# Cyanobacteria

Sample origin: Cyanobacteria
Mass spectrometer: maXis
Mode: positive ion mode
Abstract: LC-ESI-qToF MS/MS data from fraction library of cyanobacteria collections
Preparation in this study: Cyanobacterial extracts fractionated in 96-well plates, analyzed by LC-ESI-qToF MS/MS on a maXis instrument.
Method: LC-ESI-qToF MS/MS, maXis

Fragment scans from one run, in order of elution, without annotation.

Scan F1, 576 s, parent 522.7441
M/Z                 Relative intensity
177.057             49
184.892             51
191.065             40
227.203             42
249.011             49
254.149             46
257.147             45
270.318             60
298.306             52
317.226             51
324.207             42
352.402             46
388.843             56
429.316             61
453.262             43
455.319             45
456.845             43
520.580             100

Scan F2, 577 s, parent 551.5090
M/Z                 Relative intensity
167.069             20
177.123             23
179.088             22
185.077             33
225.070             19
243.947             21
261.151             21
265.965             21
466.216             20
481.262             34
482.268             20
485.308             23
519.339             21
534.618             21
540.329             22
544.905             25
549.149             23
549.339             100

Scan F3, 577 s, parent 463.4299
M/Z                 Relative intensity
188.110             90
242.286             100
243.934             71
250.880             75
347.952             75
389.223             73
393.044             75
393.217             98
407.247             71
431.285             88
446.244             76
447.281             61
461.280             71
461.326             71

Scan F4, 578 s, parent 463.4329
M/Z                 Relative intensity
111.042             52
157.058             48
177.043             67
187.109             66
242.286             63
319.217             53
351.177             54
360.090             59
378.223             70
385.236             61
389.714             67
390.220             58
393.205             100
394.214             63
394.948             65
396.171             59
421.260             58
461.354             65

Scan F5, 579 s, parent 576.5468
M/Z                 Relative intensity
133.088             75
211.086             57
332.855             54
333.197             49
358.765             51
442.863             63
450.782             52
525.290             48
541.336             64
542.352             57
542.931             64
544.314             56
565.905             64
566.088             65
573.427             61
573.846             60
574.385             100
575.034             56

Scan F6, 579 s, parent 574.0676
M/Z                 Relative intensity
128.957             39
188.098             53
230.158             40
233.989             41
264.195             55
277.155             55
282.274             39
293.183             39
306.894             70
338.283             50
421.243             39
441.293             41
512.868             41
545.359             38
565.402             51
565.850             47
565.894             100
572.536             38

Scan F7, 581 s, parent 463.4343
M/Z                 Relative intensity
225.074             85
274.965             78
291.144             91
327.934             80
337.159             96
351.201             98
385.785             87
393.208             100
428.386             83
437.174             93

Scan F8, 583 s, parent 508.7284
M/Z                 Relative intensity
172.138             75
198.981             72
238.247             66
241.266             79
251.123             70
254.283             65
256.304             100
270.315             58
353.281             52
368.931             54
378.138             62
393.147             52
437.235             73
444.837             51
465.769             65
490.548             86
502.859             73
506.348             75

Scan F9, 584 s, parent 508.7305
M/Z                 Relative intensity
226.944             95
256.300             48
277.139             52
284.325             58
347.792             58
356.158             54
368.185             59
438.229             82
466.330             67
471.104             51
478.802             61
485.154             55
493.575             70
502.260             54
505.342             100
506.250             51
506.352             52
507.196             54

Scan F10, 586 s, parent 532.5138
M/Z                 Relative intensity
158.963             38
166.089             36
185.152             32
226.949             100
232.136             38
249.749             36
254.133             31
264.917             31
277.159             34
364.209             32
395.228             31
404.243             37
465.211             52
503.080             38
517.464             40
529.250             34
529.809             64
530.376             81

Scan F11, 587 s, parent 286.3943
M/Z                 Relative intensity
125.097             100
139.106             84
146.116             70
160.143             79
181.171             87
187.166             80
199.168             75
201.020             79
201.127             73
202.193             79
217.102             82
220.935             77
229.213             79
239.143             71
245.892             75
264.874             80
268.263             70
284.189             75

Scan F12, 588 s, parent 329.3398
M/Z                 Relative intensity
95.083              26
110.109             29
111.116             26
116.907             26
161.015             28
163.133             27
184.110             26
211.213             34
227.205             31
227.838             30
239.251             27
268.271             45
278.843             37
285.281             57
286.282             100
290.151             25
303.306             25
327.230             42

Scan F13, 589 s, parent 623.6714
M/Z                 Relative intensity
247.164             47
253.182             72
317.291             50
336.220             46
341.363             50
382.217             48
392.291             48
405.293             60
451.331             69
475.331             60
476.346             79
531.400             100
532.397             60
549.404             64
550.410             68
583.050             47
620.923             50
621.930             45

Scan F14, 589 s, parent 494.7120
M/Z                 Relative intensity
161.114             68
163.072             71
181.187             64
226.951             67
297.213             67
338.274             58
340.679             74
340.812             55
394.867             71
407.184             59
437.227             59
452.293             58
455.116             65
491.078             74
491.236             61
491.307             56
491.797             55
492.297             100

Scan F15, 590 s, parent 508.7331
M/Z                 Relative intensity
166.094             83
180.085             82
184.894             68
188.109             98
254.135             77
256.298             89
265.168             68
271.285             80
276.159             83
320.183             72
332.266             78
336.249             100
396.418             71
437.242             69
495.408             71
505.343             74
506.554             100
507.182             91

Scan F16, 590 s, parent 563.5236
M/Z                 Relative intensity
105.071             19
133.062             23
151.076             32
173.081             19
179.068             26
197.081             29
226.950             31
279.086             27
294.934             27
348.206             19
362.934             41
409.230             19
451.231             42
503.327             30
515.318             28
560.395             100
561.248             30
561.396             73

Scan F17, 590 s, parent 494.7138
M/Z                 Relative intensity
158.968             30
226.952             100
236.993             23
242.287             30
249.113             25
254.884             33
270.326             25
284.296             31
291.226             23
348.139             27
362.914             27
415.315             33
426.953             31
446.947             31
455.122             24
491.368             25
492.364             31
492.546             41

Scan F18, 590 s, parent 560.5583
M/Z                 Relative intensity
133.064             41
151.071             100
197.075             72
219.060             50
254.142             56
279.077             55
369.226             46
388.259             39
420.085             42
427.237             39
448.267             55
449.267             50
450.266             39
490.954             42
529.308             43
557.319             74
558.366             39
558.565             67

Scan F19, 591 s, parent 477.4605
M/Z                 Relative intensity
133.082             100
168.873             51
221.133             70
228.274             55
232.982             52
239.087             58
249.808             60
273.055             60
399.455             71
459.279             93
474.460             60
474.814             53
475.311             58
475.475             74

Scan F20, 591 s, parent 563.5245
M/Z                 Relative intensity
133.064             23
151.075             19
158.960             46
174.082             19
179.066             24
197.080             30
226.952             37
294.931             23
362.927             54
388.247             20
392.225             20
427.923             22
430.908             47
447.464             22
448.262             18
560.387             69
561.320             20
561.394             100

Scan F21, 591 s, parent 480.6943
M/Z                 Relative intensity
145.085             52
166.082             48
197.081             41
209.055             43
232.135             36
256.297             75
284.292             37
317.096             43
347.905             35
415.254             35
423.473             40
442.306             45
452.487             38
464.515             38
477.180             38
477.313             62
478.318             100
478.942             38

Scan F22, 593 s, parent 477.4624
M/Z                 Relative intensity
153.055             100
184.099             28
228.274             23
237.128             20
256.303             21
257.100             23
265.849             21
269.995             23
283.199             27
291.987             24
304.262             22
334.114             28
340.176             25
441.255             27
442.850             27
459.285             33
474.344             36
475.458             31

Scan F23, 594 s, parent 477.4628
M/Z                 Relative intensity
153.055             100
155.061             44
240.776             58
242.288             47
253.065             65
283.182             46
352.354             47
365.198             85
410.430             43
438.164             45
441.772             57
442.276             44
442.866             44
474.459             50
475.105             49
475.293             84
475.464             46
475.806             60

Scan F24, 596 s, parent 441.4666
M/Z                 Relative intensity
127.034             46
155.064             50
165.096             71
199.077             49
239.145             54
243.122             58
260.893             50
284.295             55
306.893             88
373.886             49
378.359             56
379.327             56
391.339             54
395.111             56
406.208             55
432.232             51
438.768             73
439.346             100

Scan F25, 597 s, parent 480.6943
M/Z                 Relative intensity
137.022             20
181.152             17
198.082             17
254.284             21
257.103             17
263.121             17
270.320             21
295.103             17
315.224             21
373.221             20
406.481             17
409.346             19
441.286             18
441.332             100
442.339             48
461.283             21
477.329             36
478.319             27

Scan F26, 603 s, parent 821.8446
M/Z                 Relative intensity
226.947             100
227.955             28
229.089             28
244.928             26
265.970             27
309.197             37
331.261             27
374.880             26
392.887             35
402.203             32
447.907             30
452.949             28
456.832             30
463.885             30
469.918             28
673.789             26
758.497             26
818.545             26

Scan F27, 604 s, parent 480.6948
M/Z                 Relative intensity
188.103             20
226.255             19
229.273             15
232.138             17
238.248             17
242.282             28
254.135             16
270.319             18
387.910             16
395.131             18
413.264             37
440.972             17
441.298             28
459.883             16
477.314             73
478.050             16
478.324             100
478.759             20

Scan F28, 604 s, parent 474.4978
M/Z                 Relative intensity
115.049             63
116.052             54
148.121             58
153.051             57
171.065             66
177.114             59
185.073             62
229.032             63
235.992             61
249.067             67
250.105             83
341.326             95
362.195             58
389.836             55
417.265             100
431.235             62
471.096             68
472.481             59

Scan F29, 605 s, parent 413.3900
M/Z                 Relative intensity
127.113             28
130.012             26
163.957             27
189.013             27
209.040             29
245.062             32
266.963             30
268.304             26
278.344             26
295.188             27
301.141             100
343.210             24
348.020             24
366.154             24
393.400             31
410.468             48
411.296             54
411.469             48

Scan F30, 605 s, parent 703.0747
M/Z                 Relative intensity
158.963             16
165.014             10
226.950             100
249.151             10
310.844             10
335.224             11
347.808             12
361.191             10
362.922             18
402.962             11
413.265             11
430.913             31
431.906             14
467.282             9
498.901             18
566.884             28
700.353             9
701.384             21

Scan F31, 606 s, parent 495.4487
M/Z                 Relative intensity
158.989             70
199.091             52
226.950             100
227.952             49
230.936             73
242.890             72
283.786             52
362.926             92
385.171             59
409.153             50
414.269             80
414.325             50
447.780             61
453.779             87
455.319             56
471.792             65
475.352             61
493.211             52

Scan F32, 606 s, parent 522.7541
M/Z                 Relative intensity
130.156             98
168.036             55
184.894             59
185.891             63
189.021             71
264.944             58
270.316             57
331.156             63
362.201             84
386.856             58
388.855             100
390.379             52
414.271             66
453.165             65
519.379             55
520.340             67
520.568             69
520.584             67

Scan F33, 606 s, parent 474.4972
M/Z                 Relative intensity
133.087             12
136.087             12
141.098             16
144.927             13
201.960             11
249.068             50
250.068             17
269.146             11
305.129             69
306.126             18
361.190             44
362.194             34
362.228             11
413.263             16
414.283             17
417.254             100
418.258             34
471.805             13

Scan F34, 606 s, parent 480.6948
M/Z                 Relative intensity
114.137             6
155.992             6
177.109             5
189.016             7
216.933             6
229.198             5
256.300             6
281.007             6
316.787             6
413.264             100
414.272             47
415.276             11
416.118             7
476.837             6
477.311             7
478.292             5
478.785             6
478.951             8

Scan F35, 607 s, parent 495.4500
M/Z                 Relative intensity
158.964             38
193.009             22
205.049             24
226.951             100
227.264             23
270.312             25
292.939             28
294.934             24
340.855             23
360.329             30
362.915             31
414.269             41
439.156             25
446.429             24
458.761             23
475.308             22
492.543             24
493.558             38

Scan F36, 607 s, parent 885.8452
M/Z                 Relative intensity
158.961             4
226.949             3
301.142             4
325.061             3
413.266             26
414.272             9
415.271             3
492.543             3
494.566             14
495.300             100
496.301             49
496.381             4
496.572             5
497.310             10
498.326             3
513.313             4
815.512             4
819.513             3

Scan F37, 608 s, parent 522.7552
M/Z                 Relative intensity
130.155             46
133.083             45
151.928             42
171.136             45
228.153             64
252.877             46
270.309             73
289.120             41
306.138             52
333.209             42
383.836             43
419.331             59
451.370             41
452.376             44
474.338             45
497.225             42
520.244             41
520.583             100

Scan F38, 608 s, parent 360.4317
M/Z                 Relative intensity
158.963             100
158.986             41
226.952             98
232.129             66
287.937             41
294.935             43
305.158             51
358.235             46

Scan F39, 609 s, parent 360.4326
M/Z                 Relative intensity
98.963              21
99.090              21
158.965             100
159.835             20
226.950             72
305.160             21
341.207             27
357.864             16
358.255             34
358.310             20

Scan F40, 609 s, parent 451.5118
M/Z                 Relative intensity
150.089             14
171.000             10
172.022             12
190.084             11
227.958             10
228.123             14
239.158             13
248.081             10
364.138             13
381.108             10
383.158             12
391.280             10
413.264             100
419.249             12
428.796             10
435.792             16
437.281             11
449.313             12

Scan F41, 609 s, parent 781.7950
M/Z                 Relative intensity
158.019             3
158.963             5
279.159             4
301.135             6
315.153             3
391.228             3
391.281             89
391.429             5
392.282             20
393.288             7
394.290             3
413.265             100
414.270             25
415.272             5
442.298             6
455.285             3
777.577             4
779.550             4

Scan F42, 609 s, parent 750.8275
M/Z                 Relative intensity
226.948             5
257.969             3
288.163             4
301.140             16
303.142             5
317.960             4
360.320             4
381.166             3
385.235             10
391.285             8
410.256             3
413.265             100
414.270             20
414.365             5
415.272             4
551.855             5
746.861             4
749.029             4

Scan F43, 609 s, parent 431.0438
M/Z                 Relative intensity
109.100             31
127.110             7
128.113             6
158.961             8
165.170             5
226.950             40
227.962             6
328.211             5
362.197             5
371.228             5
391.281             100
392.285             49
393.288             6
393.375             7
394.367             7
415.255             7
429.272             8
429.320             5

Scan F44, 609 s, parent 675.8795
M/Z                 Relative intensity
114.095             8
121.110             9
123.111             7
200.949             7
226.955             32
265.962             8
291.225             7
321.315             15
322.318             7
332.853             7
338.255             7
338.341             100
339.347             19
391.282             10
469.935             7
472.942             7
540.957             7
617.484             7

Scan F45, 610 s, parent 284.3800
M/Z                 Relative intensity
95.084              55
97.099              61
121.101             49
135.000             55
196.854             59
200.971             50
215.923             54
216.924             58
244.878             49
251.262             54
263.081             55
266.280             100
282.272             54

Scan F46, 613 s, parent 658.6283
M/Z                 Relative intensity
123.118             24
228.134             35
246.150             39
247.139             30
256.131             34
265.138             27
274.141             100
292.151             39
292.190             33
293.159             30
310.165             36
426.260             46
486.285             50
487.291             23
538.377             30
546.301             72
598.407             50
599.415             48

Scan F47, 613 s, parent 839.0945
M/Z                 Relative intensity
107.087             8
226.950             100
289.208             8
362.927             21
430.915             8
434.833             10
463.889             9
482.562             8
566.886             25
566.931             9
572.398             8
634.870             19
702.869             10
704.481             8
770.857             9
777.549             11
822.397             8
837.538             15

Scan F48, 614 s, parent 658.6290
M/Z                 Relative intensity
184.886             33
201.133             30
216.924             26
226.948             57
228.140             40
246.148             72
256.131             47
274.142             44
275.146             32
292.152             46
310.166             37
374.164             27
426.263             25
427.261             34
486.282             28
546.301             31
568.371             26
598.404             100

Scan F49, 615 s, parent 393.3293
M/Z                 Relative intensity
130.987             59
149.022             44
158.958             71
165.108             100
169.012             68
226.955             71
281.150             66
327.123             59
362.181             71
391.281             51
391.354             60

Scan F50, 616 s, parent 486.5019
M/Z                 Relative intensity
81.113              67
201.107             84
262.102             59
271.141             67
287.140             61
306.794             59
319.140             83
352.966             55
371.166             56
374.225             100
398.881             56
401.943             73
413.175             69
437.372             87
478.318             69
484.252             64
484.378             62
484.483             95

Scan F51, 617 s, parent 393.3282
M/Z                 Relative intensity
85.087              55
149.021             86
158.963             73
226.949             81
256.953             55
271.124             56
281.901             56
390.276             87
391.192             55
391.274             100

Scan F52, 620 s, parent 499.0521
M/Z                 Relative intensity
96.944              5
158.962             23
226.951             100
227.955             10
294.938             9
295.951             6
319.150             5
362.928             21
427.287             7
428.290             5
453.796             7
476.297             5
495.570             14
496.050             6
496.293             8
496.824             9
497.240             7
497.335             6

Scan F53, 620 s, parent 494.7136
M/Z                 Relative intensity
97.103              35
149.091             30
184.892             30
213.799             38
226.951             91
233.070             27
242.276             29
243.119             29
294.939             42
353.254             31
362.931             45
425.912             30
427.314             34
430.917             36
474.302             28
491.805             32
492.344             34
492.550             100

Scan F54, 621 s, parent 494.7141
M/Z                 Relative intensity
149.025             22
187.108             18
209.037             17
218.863             17
220.937             22
226.950             100
270.320             17
307.282             18
362.923             40
385.194             21
413.179             17
455.314             20
471.785             17
473.353             17
492.250             20
492.285             21
492.444             17
492.554             29

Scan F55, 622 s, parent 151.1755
M/Z                 Relative intensity
101.121             10
101.858             10
106.062             8
106.078             8
107.071             9
117.058             10
120.078             9
121.081             8
122.029             10
134.095             26
135.104             100
136.107             27

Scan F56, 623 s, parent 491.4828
M/Z                 Relative intensity
125.097             76
150.973             75
158.961             96
177.114             85
185.888             80
215.794             100
256.312             73
270.312             73
287.120             80
316.794             75
336.807             96
342.123             89
359.883             82
365.179             69
471.795             82
488.286             80
488.339             84
489.343             78

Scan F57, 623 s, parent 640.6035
M/Z                 Relative intensity
133.079             63
226.954             50
243.122             51
251.142             55
283.268             55
295.188             68
299.074             54
299.208             62
469.085             59
509.807             68
513.282             67
535.449             51
569.325             100
570.322             56
570.931             53
621.679             60
637.403             51
638.553             51

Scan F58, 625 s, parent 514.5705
M/Z                 Relative intensity
136.112             58
175.948             57
218.921             60
242.926             54
294.938             55
327.191             52
337.859             60
362.924             71
364.073             53
376.881             70
378.064             52
443.305             57
445.357             61
447.210             52
450.216             54
473.115             54
478.288             58
512.317             100

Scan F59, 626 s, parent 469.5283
M/Z                 Relative intensity
200.952             28
226.946             23
265.963             56
286.032             38
303.107             23
323.230             22
326.177             23
333.815             23
335.005             24
404.248             25
425.444             23
427.280             35
466.257             51
466.312             30
466.533             100
466.817             26
467.368             34
467.537             34

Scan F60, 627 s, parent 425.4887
M/Z                 Relative intensity
158.963             45
218.916             46
269.090             45
288.204             48
288.916             46
290.173             46
309.281             54
317.205             67
319.893             49
339.918             42
385.190             55
385.226             56
391.362             48
416.418             45
422.960             44
423.231             100
